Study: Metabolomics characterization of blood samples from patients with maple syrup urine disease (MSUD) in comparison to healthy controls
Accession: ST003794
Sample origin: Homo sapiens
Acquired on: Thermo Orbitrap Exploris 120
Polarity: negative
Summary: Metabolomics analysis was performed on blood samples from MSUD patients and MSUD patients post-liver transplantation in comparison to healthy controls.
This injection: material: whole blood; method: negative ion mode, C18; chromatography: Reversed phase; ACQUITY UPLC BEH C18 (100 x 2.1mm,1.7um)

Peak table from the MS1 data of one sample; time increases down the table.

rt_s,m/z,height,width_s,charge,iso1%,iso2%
28,154.8799,1.3e6,8,-,-,-
28,224.8189,1.2e6,7,-,-,-
28,208.8448,1.1e6,8,-,-,-
28,298.7517,1.1e6,2,-,-,-
28,209.0807,1.1e6,3,-,-,-
28,110.0713,1.1e6,2,-,-,-
28,290.8138,1.0e6,9,-,-,-
28,304.7905,9.6e5,9,-,-,-
28,178.0060,9.3e5,2,-,-,-
28,302.7932,9.3e5,9,-,-,-
28,360.7519,8.4e5,4,-,-,-
28,294.8243,8.4e5,8,-,-,-
28,364.7460,8.2e5,8,-,-,-
28,242.7902,8.2e5,2,-,-,-
28,228.8131,8.0e5,4,-,-,-
28,212.8390,8.0e5,4,-,-,-
28,205.0171,7.7e5,2,-,-,-
28,344.7305,7.4e5,2,-,-,-
28,426.7151,7.3e5,4,-,-,-
28,170.8542,7.2e5,3,-,-,-
28,420.7073,6.9e5,7,-,-,-
28,211.9704,6.8e5,4,-,-,-
28,72.0080,6.4e5,2,-,-,-
28,360.7045,5.8e5,3,-,-,-
28,422.7046,5.7e5,7,-,-,-
28,440.6923,5.4e5,2,-,-,-
28,182.8339,5.2e5,3,-,-,-
28,184.8311,5.1e5,3,-,-,-
28,316.7228,5.0e5,6,-,-,-
28,272.7949,4.9e5,6,-,-,-
28,418.7103,4.9e5,7,-,-,-
28,240.7929,4.8e5,7,-,-,-
28,350.7860,4.7e5,7,-,-,-
28,436.6814,4.5e5,6,-,-,-
28,444.6865,4.4e5,6,-,-,-
28,424.7180,4.0e5,3,-,-,-
28,304.7433,3.9e5,5,-,-,-
28,444.7339,3.5e5,3,-,-,-
28,113.0346,3.0e6,3,-,-,-
28,172.8986,2.8e6,10,-,-,-
28,189.9883,2.8e6,3,-,-,-
28,114.0187,2.6e6,3,-,-,-
28,188.0670,2.5e6,3,-,-,-
28,191.0668,2.3e6,2,-,-,-
28,218.0779,2.1e6,2,-,-,-
28,228.8605,1.5e6,10,-,-,-
28,167.0221,1.5e6,3,-,-,-
28,127.0503,1.5e6,3,-,-,-
28,181.0379,1.4e6,3,-,-,-
28,166.8598,1.4e6,8,-,-,-
28,362.7490,1.2e6,8,-,-,-
28,246.0731,9.9e5,2,-,-,-
28,190.0383,9.0e5,3,-,-,-
28,453.9113,8.3e5,1,-,-,-
28,191.9854,8.3e5,7,-,-,-
28,122.9843,8.1e5,3,-,-,-
28,409.8818,7.7e5,3,-,-,-
28,275.9940,7.4e5,3,-,-,-
28,397.9494,7.4e5,2,-,-,-
28,288.7692,7.3e5,3,-,-,-
28,411.9265,7.3e5,3,-,-,-
28,469.8848,6.6e5,8,-,-,-
28,471.8821,6.6e5,4,-,-,-
28,183.0349,6.2e5,3,-,-,-
28,181.9654,5.6e5,3,-,-,-
28,277.9908,5.5e5,2,-,-,-
28,406.7306,5.2e5,7,-,-,-
28,155.0587,5.1e5,3,-,-,-
28,332.7981,5.1e5,8,-,-,-
28,316.9808,5.0e5,12,-,-,-
28,333.9525,4.8e5,2,-,-,-
28,306.7878,4.6e5,3,-,-,-
28,349.9264,4.3e5,2,-,-,-
28,205.9624,4.1e5,4,-,-,-
28,199.9670,4.0e5,11,-,-,-
28,273.9710,3.9e5,3,-,-,-
28,351.9233,3.8e5,3,-,-,-
28,128.8912,3.8e5,4,-,-,-
28,467.8407,3.3e5,2,-,-,-
28,504.6896,3.1e5,3,-,-,-
28,426.7464,3.1e5,3,-,-,-
29,134.9423,3.6e6,2,-,-,-
29,219.0451,3.3e6,2,-,-,-
29,292.0722,3.2e6,3,-,-,-
29,168.8355,2.9e6,2,-,-,-
29,225.9861,2.9e6,2,-,-,-
29,164.8354,2.8e6,2,-,-,-
29,172.8293,2.8e6,2,-,-,-
29,202.0828,2.6e6,3,-,-,-
29,199.8045,2.6e6,2,-,-,-
29,135.8939,2.3e6,2,-,-,-
29,232.0936,2.3e6,3,-,-,-
29,206.0011,2.1e6,2,-,-,-
29,229.0116,2.0e6,11,-,-,-
29,275.0540,1.9e6,2,-,-,-
29,287.9868,1.7e6,2,-,-,-
29,146.0118,1.7e6,2,-,-,-
29,300.0488,1.6e6,2,-,-,-
29,241.9602,1.6e6,2,-,-,-
29,181.0711,1.6e6,3,-,-,-
29,259.1047,1.5e6,2,-,-,-
29,219.9780,1.4e6,2,-,-,-
29,354.0723,1.3e6,2,-,-,-
29,408.7748,1.3e6,8,-,-,-
29,146.0771,1.3e6,2,-,-,-
29,152.9950,1.2e6,2,-,-,-
29,174.8281,1.1e6,2,-,-,-
29,219.0618,9.7e5,2,-,-,-
29,395.9525,9.4e5,3,-,-,-
29,337.9942,9.2e5,3,-,-,-
29,294.0692,9.2e5,2,-,-,-
29,361.9190,9.0e5,3,-,-,-
29,345.9451,8.5e5,2,-,-,-
29,227.9832,8.4e5,2,-,-,-
29,303.9604,8.1e5,2,-,-,-
29,137.8909,7.3e5,2,-,-,-
29,299.9189,7.0e5,3,-,-,-
29,189.0510,7.0e5,2,-,-,-
29,272.0073,6.8e5,4,-,-,-
29,283.9451,6.8e5,2,-,-,-
29,277.0509,6.7e5,2,-,-,-
29,201.8015,4.3e5,2,-,-,-
29,413.9237,4.1e5,2,-,-,-
29,246.8319,3.4e5,3,-,-,-
29,362.9656,3.2e5,4,-,-,-
29,187.0373,3.6e6,2,-,-,-
29,266.0047,3.2e6,2,-,-,-
29,205.0825,2.9e6,2,-,-,-
29,445.0527,2.7e6,2,-,-,-
29,120.0115,2.6e6,2,-,-,-
29,142.9742,2.5e6,11,-,-,-
29,212.0618,2.4e6,2,-,-,-
29,565.0469,2.0e6,3,-,-,-
29,232.0467,1.8e6,2,-,-,-
29,189.0343,1.3e6,2,-,-,-
29,244.0226,1.1e6,2,-,-,-
29,155.8648,1.0e6,2,-,-,-
29,132.8993,9.6e5,2,-,-,-
29,272.0654,9.5e5,2,-,-,-
29,294.0473,8.4e5,2,-,-,-
29,281.9786,8.1e5,2,-,-,-
29,686.0142,7.7e5,2,-,-,-
29,119.9460,5.8e5,5,-,-,-
29,234.0439,5.6e5,4,-,-,-
29,209.0663,5.5e5,2,-,-,-
29,348.9884,5.1e5,8,-,-,-
29,265.0208,4.7e5,2,-,-,-
29,268.0860,4.1e5,2,-,-,-
29,157.0612,4.1e5,2,-,-,-
29,334.0073,3.2e5,2,-,-,-
30,628.0556,3.0e6,2,1,29,-
30,260.0888,1.6e6,4,-,-,-
30,343.9945,1.6e6,2,-,-,-
30,346.9914,1.3e6,11,-,-,-
30,523.0759,1.1e6,2,-,-,-
30,644.0297,1.0e6,2,-,-,-
30,579.0264,8.5e5,3,-,-,-
30,246.1095,8.2e5,4,-,-,-
30,726.0326,6.5e5,2,-,-,-
30,701.9883,6.0e5,2,-,-,-
30,312.9731,5.0e5,13,-,-,-
30,243.9574,4.8e5,2,-,-,-
30,233.0777,2.2e6,3,-,-,-
30,187.0187,2.0e6,2,-,-,-
30,203.0669,1.9e6,3,-,-,-
30,366.0569,1.5e6,3,-,-,-
30,130.0612,8.8e5,3,-,-,-
30,219.0983,8.3e5,2,-,-,-
30,216.0986,7.3e5,3,-,-,-
30,387.1634,5.4e5,2,-,-,-
30,290.0993,4.4e5,2,-,-,-
30,262.1045,3.7e5,2,-,-,-
30,113.0234,3.1e5,3,-,-,-
31,347.0748,2.5e6,2,-,-,-
31,321.2062,1.2e6,2,-,-,-
31,266.0705,1.1e6,2,-,-,-
31,426.0222,9.9e5,2,-,-,-
31,349.0716,8.7e5,2,-,-,-
31,159.0767,7.7e5,3,-,-,-
31,278.8296,3.7e5,2,-,-,-
31,155.0455,3.7e5,3,-,-,-
31,105.0183,3.8e6,5,-,-,-
31,322.0443,3.2e6,2,-,-,-
31,540.0532,2.4e6,2,-,-,-
31,380.9870,2.3e6,2,-,-,-
31,199.0372,1.4e6,2,-,-,-
31,189.0876,1.3e6,3,-,-,-
31,217.0826,1.2e6,6,-,-,-
31,208.0724,1.2e6,2,-,-,-
31,211.0009,1.1e6,3,-,-,-
31,347.0396,1.0e6,3,-,-,-
31,331.1258,9.9e5,3,-,-,-
31,613.1393,9.6e5,3,-,-,-
31,247.0934,9.5e5,2,-,-,-
31,177.0332,9.2e5,3,-,-,-
31,274.1046,9.1e5,3,-,-,-
31,261.0728,9.1e5,3,-,-,-
31,114.0550,7.3e5,5,-,-,-
31,482.0089,5.8e5,5,-,-,-
31,229.0481,4.6e5,2,-,-,-
